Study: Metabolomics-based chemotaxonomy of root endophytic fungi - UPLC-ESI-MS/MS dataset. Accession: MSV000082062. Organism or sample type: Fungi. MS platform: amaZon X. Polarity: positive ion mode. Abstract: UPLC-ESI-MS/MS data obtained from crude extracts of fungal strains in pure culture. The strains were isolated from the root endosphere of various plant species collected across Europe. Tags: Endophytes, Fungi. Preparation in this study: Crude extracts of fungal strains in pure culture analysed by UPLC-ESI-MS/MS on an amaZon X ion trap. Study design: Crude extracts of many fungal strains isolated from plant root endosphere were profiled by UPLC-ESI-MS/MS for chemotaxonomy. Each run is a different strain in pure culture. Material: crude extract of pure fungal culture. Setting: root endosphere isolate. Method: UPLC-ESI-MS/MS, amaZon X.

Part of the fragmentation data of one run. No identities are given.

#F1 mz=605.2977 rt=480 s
314.9907, 5
330.9537, 7
421.0553, 5
439.0353, 12
455.0862, 13
456.0529, 7
481.0196, 14
541.0305, 51
541.9688, 6
542.9910, 5
544.1013, 8
551.0925, 22
553.0703, 5
559.0860, 66
560.0836, 21
561.0725, 7
569.0381, 34
578.3031, 5
587.0428, 100
588.0734, 41
589.1091, 16

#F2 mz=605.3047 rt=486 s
373.1343, 6
379.1588, 8
419.1054, 6
420.1179, 6
420.9739, 6
421.2756, 7
439.0745, 16
455.1027, 19
467.0637, 7
481.0487, 34
482.1104, 14
492.2312, 48
523.0795, 6
541.0707, 73
542.0038, 13
543.0308, 11
544.8652, 6
551.1268, 15
552.0314, 9
559.0614, 85
560.0684, 26
569.0716, 57
570.0425, 18
585.0092, 8
586.0206, 10
587.0502, 100
588.0090, 35
589.0414, 10

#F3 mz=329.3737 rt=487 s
209.0983, 8
225.1019, 9
227.1132, 5
251.1449, 5
255.1086, 11
265.1378, 14
283.1563, 14
293.1252, 15
311.1605, 100
312.1574, 14

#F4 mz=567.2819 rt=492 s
531.0903, 21
532.1099, 7
549.0832, 100
550.0486, 32

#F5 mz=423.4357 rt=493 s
186.8271, 9
194.9172, 13
195.1525, 13
199.0277, 21
223.0801, 18
251.0645, 16
270.3027, 10
277.1177, 22
279.1326, 11
281.1027, 11
288.9597, 9
295.0056, 100
296.0954, 30
305.1782, 22
306.1471, 10
307.1748, 9
315.2407, 16
317.1778, 15
335.2101, 15
337.1700, 13
351.1540, 91
352.1277, 22
369.0413, 86
369.2192, 16
370.0533, 12
404.1551, 9
405.2065, 15
412.7735, 25

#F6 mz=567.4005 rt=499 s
513.1354, 6
531.1147, 59
532.0826, 22
533.0868, 5
549.0957, 100
550.0643, 36
551.0465, 4

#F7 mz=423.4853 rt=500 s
133.0725, 35
177.0218, 24
212.9282, 26
251.0986, 43
264.1153, 25
265.1485, 40
279.0221, 29
283.1041, 47
295.1399, 83
306.1689, 52
307.1761, 37
321.3369, 24
335.1295, 28
337.1570, 24
339.0226, 29
348.2484, 52
351.0236, 53
364.1153, 42
369.1018, 39
379.3026, 23
388.2092, 24
403.7732, 25
404.1537, 58
404.9625, 28
405.2042, 100
406.2334, 56
407.1424, 85
411.2093, 26

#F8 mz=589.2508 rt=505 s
259.0095, 100
260.0167, 12
299.9286, 5
366.9869, 4
401.0541, 5
439.1305, 5
439.9718, 5
449.0582, 5
464.9045, 12
465.1188, 7
466.0554, 9
489.1419, 7
520.1155, 5
525.1992, 4
526.0871, 6
527.1884, 9
528.0125, 7
529.4492, 6
543.1188, 7
544.0175, 4
553.1515, 4
554.1603, 4
568.9595, 5
570.4875, 6
571.0370, 24
571.2643, 9
572.0887, 5

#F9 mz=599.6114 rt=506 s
259.0558, 6
365.2507, 9
368.1245, 9
467.3403, 6
483.2723, 9
529.6484, 15
533.8549, 6
535.0874, 7
536.7095, 5
537.2313, 10
547.1126, 6
550.0895, 9
555.2031, 30
556.0604, 7
562.0267, 7
563.0719, 21
565.1162, 17
566.2275, 6
567.0914, 12
569.1101, 23
579.2567, 8
580.1835, 7
581.0629, 100
582.1004, 60
583.0164, 28
583.2340, 7
584.1571, 9
588.9909, 7

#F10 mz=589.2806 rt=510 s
248.0216, 7
258.9965, 100
259.9570, 9
367.1157, 8
423.1060, 18
439.0330, 9
445.2094, 12
449.0174, 47
450.1026, 15
450.3940, 8
465.0606, 20
467.2413, 7
527.0856, 11
538.0844, 8
540.2719, 7
543.1273, 7
543.8086, 7
544.1216, 9
545.1410, 13
553.0351, 24
556.9326, 7
571.0577, 37
571.3987, 21
572.0051, 14
572.3503, 8
573.1511, 9
579.1180, 13
580.2410, 8

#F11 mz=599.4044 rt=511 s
321.9596, 13
439.0854, 8
467.1458, 9
472.0192, 7
483.1472, 8
493.2440, 7
517.6157, 8
521.7098, 16
525.1926, 10
536.9391, 7
537.2729, 13
545.1926, 9
549.2717, 13
552.3026, 26
554.2699, 7
555.2905, 75
556.1643, 12
562.5544, 8
564.9414, 7
567.1483, 8
567.7429, 10
579.2760, 7
580.2300, 15
581.0772, 100
582.0314, 35
582.3234, 7
583.0683, 23
584.3853, 10

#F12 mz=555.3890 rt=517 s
229.1263, 23
291.1083, 15
335.1998, 16
371.1085, 20
394.0596, 16
423.1996, 42
439.1717, 16
455.1237, 16
471.9208, 19
489.2729, 15
491.1062, 24
493.1852, 19
494.1360, 17
496.1743, 36
509.9730, 18
511.1972, 100
512.2018, 40
517.0709, 15
519.2955, 26
520.4170, 14
521.9019, 29
531.1156, 17
534.9755, 16
535.1855, 30
536.2240, 49
537.1986, 38
537.9939, 23
539.1340, 44

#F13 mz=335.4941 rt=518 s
100.0442, 5
128.9594, 5
145.1780, 9
161.1137, 7
207.0603, 88
208.0544, 7
215.0323, 5
227.0843, 8
241.1061, 5
249.0987, 10
277.2078, 25
277.9845, 6
278.1844, 5
294.2292, 9
304.9280, 10
316.1142, 8
316.2740, 5
317.1345, 100
318.1625, 17
329.0539, 15

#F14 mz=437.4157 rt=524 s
195.1286, 7
199.0430, 6
203.0107, 9
253.2355, 7
261.0133, 5
263.1319, 5
267.1981, 11
283.0002, 12
284.0235, 5
285.0536, 5
303.0671, 100
304.0266, 18
317.1797, 5
321.2054, 11
323.7760, 7
331.8683, 6
347.9285, 8
377.1409, 5
391.2922, 6
396.7406, 5
401.2663, 12
402.2093, 8
403.2336, 8
407.2051, 6
409.3018, 5
419.2027, 19
419.9988, 5
421.1762, 12

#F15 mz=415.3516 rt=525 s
119.0726, 100
120.0743, 8
126.9714, 7
133.0451, 19
247.0207, 8
259.0170, 4
277.0425, 12
279.0986, 6
295.0782, 40
334.2092, 4
395.1448, 6
396.2004, 4
397.1860, 21

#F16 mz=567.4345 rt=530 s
513.1587, 5
531.0706, 90
532.0776, 28
533.0349, 7
549.0360, 100
550.0743, 33
551.0597, 6

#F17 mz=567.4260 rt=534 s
513.0930, 5
531.0966, 81
532.0734, 28
533.1151, 6
549.0988, 100
550.0726, 30

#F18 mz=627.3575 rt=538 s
184.9911, 8
209.1756, 9
226.1772, 10
272.0385, 14
273.0042, 9
290.0793, 37
291.0244, 6
310.1544, 5
338.1655, 27
356.2617, 6
357.1896, 7
419.1747, 6
425.2573, 10
441.1647, 4
481.2276, 6
498.2623, 19
522.2314, 21
582.2267, 22
583.2650, 12
599.2921, 15
600.3113, 5
609.3079, 23
610.2213, 100
611.1927, 35

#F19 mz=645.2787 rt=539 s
627.2700, 100
628.2345, 36
643.2648, 24

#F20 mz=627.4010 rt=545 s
185.0462, 7
209.1973, 11
255.0498, 6
272.0880, 15
273.0421, 8
290.0838, 51
292.2094, 6
310.1802, 10
338.2208, 36
339.1995, 12
349.1085, 7
377.2371, 21
378.2811, 15
469.2470, 9
498.1556, 6
522.1655, 17
523.2992, 6
548.1483, 10
582.2074, 42
583.2064, 14
590.0801, 13
591.1606, 8
607.2812, 6
608.1946, 28
609.2070, 20
609.4773, 6
610.1766, 100
611.2599, 47

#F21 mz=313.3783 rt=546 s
145.0632, 16
157.1268, 21
158.9935, 18
159.1733, 16
169.0465, 16
171.1453, 28
183.1103, 22
185.0941, 24
197.0647, 40
198.0855, 15
199.1430, 20
201.1575, 17
211.0860, 65
215.0911, 38
225.0502, 29
227.0793, 18
228.1778, 21
229.0400, 37
231.1654, 17
239.1402, 41
241.1366, 32
243.0710, 52
253.1608, 51
257.0754, 51
267.1562, 100
277.1800, 24
295.1904, 85
296.2544, 53

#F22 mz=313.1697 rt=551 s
159.1143, 29
171.1187, 18
173.1097, 20
183.1177, 18
185.0686, 18
187.0923, 17
195.0775, 14
197.1168, 26
203.0900, 15
211.0978, 42
213.0904, 22
215.1637, 15
221.1003, 15
225.1858, 31
227.1474, 41
228.1696, 26
229.1467, 33
231.0781, 14
239.1212, 37
243.0877, 15
253.1591, 29
257.0747, 17
265.1548, 20
267.1709, 100
277.1479, 31
293.1533, 29
295.1914, 93
296.1274, 14

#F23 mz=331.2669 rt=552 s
225.1471, 5
227.1367, 10
257.1149, 6
267.1638, 13
277.1823, 4
283.1997, 6
285.1628, 5
293.1198, 5
295.1353, 15
296.1649, 4
311.1128, 22
312.1757, 5
313.1527, 100
314.1669, 14

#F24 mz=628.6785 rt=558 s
209.1779, 7
226.2114, 5
257.0895, 10
274.0885, 18
275.0984, 53
276.1093, 5
280.0421, 5
292.1346, 49
293.1155, 6
310.2547, 11
316.1048, 8
338.2397, 28
339.1342, 6
356.2206, 15
407.2859, 5
425.2888, 14
496.3026, 15
497.3188, 7
524.2463, 22
525.2776, 7
542.2141, 13
585.2649, 11
601.2634, 20
602.2745, 8
610.3292, 15
611.2762, 100
612.2183, 93
613.2256, 18

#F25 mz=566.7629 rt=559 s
495.1000, 4
503.1398, 6
513.1069, 23
514.1102, 10
531.0931, 67
532.0646, 25
547.1185, 28
548.1031, 8
549.0683, 100
550.0759, 26

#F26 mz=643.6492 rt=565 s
288.0748, 13
289.0461, 6
306.0576, 13
425.2614, 5
482.2942, 6
494.2625, 5
599.2740, 34
600.2794, 13
601.2952, 6
615.2088, 5
625.2382, 100
626.2557, 35
627.2170, 8

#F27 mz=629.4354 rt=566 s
257.1188, 6
274.0432, 17
275.0527, 42
292.0732, 43
293.0260, 8
311.1833, 6
316.0438, 6
338.1726, 25
339.1245, 5
356.2258, 13
357.2378, 5
385.1870, 5
386.1376, 6
425.1726, 9
426.2002, 7
496.2998, 13
524.1871, 17
542.2321, 11
565.1006, 6
583.2466, 5
585.2373, 7
586.3274, 5
594.1084, 5
601.1616, 7
602.2013, 5
611.3241, 100
612.2352, 71
613.2200, 14

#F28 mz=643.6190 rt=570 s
288.0771, 18
306.0517, 10
313.1838, 5
338.2308, 5
599.2890, 32
600.2581, 11
615.3329, 4
625.2171, 100
626.2350, 35
627.2878, 6

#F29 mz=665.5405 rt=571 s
196.9261, 4
235.9872, 4
328.0377, 5
335.0479, 8
360.2126, 15
437.2292, 5
443.2107, 7
461.2041, 5
504.2651, 5
516.2822, 25
517.3334, 5
534.2524, 100
535.2767, 28
536.2524, 7
560.1722, 9
621.2480, 17
622.2900, 6
637.2192, 4
647.2437, 8

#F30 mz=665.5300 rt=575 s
197.1306, 7
315.1389, 4
328.0279, 9
332.1982, 5
334.9525, 8
360.2015, 19
443.2055, 7
444.2046, 4
461.1469, 4
504.2263, 10
516.2484, 31
517.2605, 14
534.2454, 100
535.2514, 36
536.2605, 6
548.1280, 4
560.2032, 14
561.1685, 7
621.2579, 20
622.2449, 7
637.1664, 5
647.2199, 11

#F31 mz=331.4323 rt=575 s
227.1718, 11
228.1841, 5
267.1935, 18
277.1723, 5
295.1509, 17
313.1460, 100
314.1953, 26

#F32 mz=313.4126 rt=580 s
119.0716, 6
135.1434, 7
157.0953, 7
159.1041, 12
171.1266, 11
173.0829, 10
187.1072, 15
197.1120, 10
199.1259, 6
211.1051, 15
213.1605, 13
221.1396, 6
225.1231, 17
226.1208, 6
227.1378, 47
228.1966, 27
229.1357, 10
231.1026, 18
239.1028, 9
243.1192, 8
251.2207, 10
253.2302, 21
257.1327, 16
267.1555, 100
268.1639, 26
277.1470, 18
295.1583, 51
296.1590, 9

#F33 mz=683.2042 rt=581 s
327.0433, 18
353.1548, 100
354.1470, 18
377.2857, 22
378.2269, 6
464.2562, 4
492.1926, 8
664.1786, 6
665.2694, 11

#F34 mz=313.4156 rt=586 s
109.1498, 6
147.1284, 6
159.1043, 11
161.1460, 7
171.1203, 11
173.1425, 9
187.1387, 11
197.1612, 9
199.1001, 6
205.0873, 7
211.1369, 22
213.1790, 15
225.1241, 14
227.1452, 49
228.1665, 32
229.1796, 11
231.0595, 8
239.1562, 5
243.1447, 7
251.1371, 6
253.1811, 27
254.1661, 6
257.1622, 17
267.1832, 100
268.1716, 16
277.1993, 15
295.1601, 59
296.2148, 10

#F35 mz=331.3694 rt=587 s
225.1926, 5
227.1721, 11
228.1713, 4
267.1936, 18
268.1234, 5
277.1827, 4
285.1875, 4
295.1649, 17
313.1817, 100
314.1745, 22

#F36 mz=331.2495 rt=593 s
227.1306, 13
267.1625, 18
268.2101, 4
277.1990, 5
295.1716, 12
296.1432, 4
313.1441, 100
314.1534, 21

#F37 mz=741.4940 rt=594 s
411.2163, 5
429.1856, 5
493.0951, 10
659.0500, 39
660.0535, 25
677.0447, 100
678.0068, 24

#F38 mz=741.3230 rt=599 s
411.1397, 4
493.0866, 8
659.0890, 37
660.0862, 21
677.0582, 100
678.0164, 23

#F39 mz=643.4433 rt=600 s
227.0645, 5
288.0312, 15
306.0804, 16
425.2106, 7
494.2834, 6
513.2717, 4
538.2274, 5
598.2341, 4
599.2390, 31
600.2877, 9
615.1397, 4
624.3300, 5
625.2090, 100
626.2512, 44
627.3042, 7

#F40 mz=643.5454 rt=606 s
288.0392, 11
306.0311, 10
338.2191, 7
494.2797, 7
598.2427, 4
599.2543, 27
600.3212, 7
624.0784, 5
625.2642, 100
626.2179, 25
627.2718, 12

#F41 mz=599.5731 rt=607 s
175.0609, 7
263.0148, 12
269.7404, 6
310.1129, 11
338.2024, 9
355.9933, 5
412.2270, 13
426.2539, 12
455.0732, 5
456.2910, 9
483.1760, 8
493.1565, 5
494.2956, 9
512.2662, 8
536.3596, 5
537.2175, 7
552.2855, 14
555.2137, 8
556.3258, 4
556.6194, 6
559.0479, 8
565.0834, 4
581.3171, 11
582.2645, 100
582.4541, 12
583.3300, 50
585.3688, 4
589.2898, 6

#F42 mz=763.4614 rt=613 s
423.1150, 6
441.1850, 17
465.1719, 6
477.2126, 6
491.1911, 7
495.2671, 4
513.3105, 4
519.1858, 7
545.2050, 14
563.1583, 7
635.2205, 4
665.2532, 11
691.2217, 36
692.2078, 8
719.2941, 100
720.2938, 35
721.3765, 6

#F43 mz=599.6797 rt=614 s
174.9585, 12
288.1246, 9
310.1189, 19
326.3295, 6
374.1162, 8
398.1995, 16
423.1576, 8
425.7076, 12
426.1588, 59
441.1834, 6
458.0981, 10
493.1152, 7
494.2795, 10
511.1906, 8
513.3142, 6
526.1470, 8
539.2975, 6
555.1913, 37
557.1149, 11
564.4797, 6
566.3761, 8
579.3384, 10
580.2554, 24
581.1943, 15
581.4592, 8
582.4013, 100
582.9829, 6
583.3456, 40

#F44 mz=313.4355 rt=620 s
145.1200, 8
159.1130, 11
161.1494, 8
171.1074, 13
173.1454, 14
185.1103, 7
187.1445, 8
197.1387, 12
199.1342, 9
211.1243, 24
213.1075, 13
217.0873, 7
225.1639, 15
227.1412, 60
228.1421, 39
229.1774, 12
231.1162, 14
239.1321, 10
243.0807, 19
251.1567, 9
253.1347, 31
257.0789, 25
267.1662, 100
268.1591, 25
271.1566, 9
277.1322, 16
295.1409, 63
296.2737, 33

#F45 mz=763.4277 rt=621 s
443.2140, 17
463.2060, 12
465.2552, 23
466.3068, 12
517.1420, 10
577.2831, 12
651.2807, 44
652.2632, 13
691.1736, 28
692.1969, 14
698.3151, 10
698.6871, 10
699.0385, 100
699.9954, 23
700.2303, 16
715.1060, 13
717.0768, 10
717.4966, 11
719.2982, 80
720.3012, 38
721.2705, 10
725.1662, 13
733.1467, 9
743.2422, 27
744.2728, 18
745.2456, 13
746.2894, 13
752.0261, 10

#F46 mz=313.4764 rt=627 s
107.0693, 6
119.1140, 7
159.1187, 11
161.0721, 11
171.0552, 13
173.1606, 9
185.1051, 10
189.1168, 8
197.1044, 10
201.0419, 9
203.1107, 7
205.0580, 10
211.1082, 22
213.1598, 13
225.1160, 18
227.1278, 60
228.1419, 42
229.2154, 10
231.0915, 9
239.1298, 9
243.1422, 13
253.1224, 33
257.1079, 23
267.1888, 100
268.1792, 14
277.1604, 24
295.1460, 58
296.2917, 46

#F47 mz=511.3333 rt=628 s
270.9454, 11
327.1781, 18
385.2665, 100
386.3168, 41
423.2048, 10
430.0646, 15
441.3109, 13
450.2361, 15
451.0451, 12
455.3976, 13
464.4331, 11
465.1138, 92
465.3034, 22
466.1942, 46
467.2713, 39
468.2931, 16
476.0702, 19
481.2280, 15
483.3562, 13
491.1890, 23
492.2082, 20
493.1182, 33
493.3815, 15
494.4876, 28
495.0604, 23
495.8982, 10
503.5667, 15
504.1440, 17

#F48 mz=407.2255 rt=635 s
159.0527, 12
177.0850, 11
211.0766, 12
224.1519, 13
225.1217, 12
226.1215, 32
228.0365, 16
237.0683, 13
238.0586, 15
239.1069, 39
252.1061, 12
264.1348, 39
265.1234, 26
266.1172, 53
267.1395, 24
280.1342, 44
281.2077, 93
282.1637, 100
283.1077, 14
301.2280, 58
312.1414, 14
336.1086, 12
363.2778, 19
378.2849, 16
388.0468, 12
388.2903, 11
389.3270, 19
390.3608, 14

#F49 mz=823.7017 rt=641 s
369.1156, 15
423.2098, 53
424.1793, 12
441.1541, 8
477.2339, 22
495.2059, 11
551.1874, 15
569.1948, 65
570.1659, 18
605.2858, 9
623.2098, 100
624.1817, 31
625.2487, 6
641.2169, 10
677.2653, 58
678.2675, 16
695.2815, 41
696.2683, 10
751.2991, 60
752.3069, 27
769.2754, 76
770.2947, 25
771.2574, 4
805.3316, 5
819.3683, 5
820.5016, 5
821.3561, 6

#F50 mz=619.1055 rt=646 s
437.3385, 6
455.2969, 6
499.3121, 100
500.3204, 27
515.2890, 4
539.3125, 19
599.3469, 9
600.2427, 4

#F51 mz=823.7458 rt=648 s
369.1033, 26
423.1364, 63
477.2047, 44
526.1208, 13
568.2716, 15
569.2236, 72
570.1738, 14
582.2422, 16
606.1686, 13
623.1871, 100
624.2142, 26
641.2681, 22
677.2860, 61
678.2901, 25
679.2405, 18
695.3224, 18
751.2502, 57
752.1872, 22
753.3646, 13
769.2955, 83
770.2709, 14
777.5345, 14
794.5893, 12
803.3738, 21
804.3107, 19
804.5139, 13
805.4660, 18
821.3972, 86
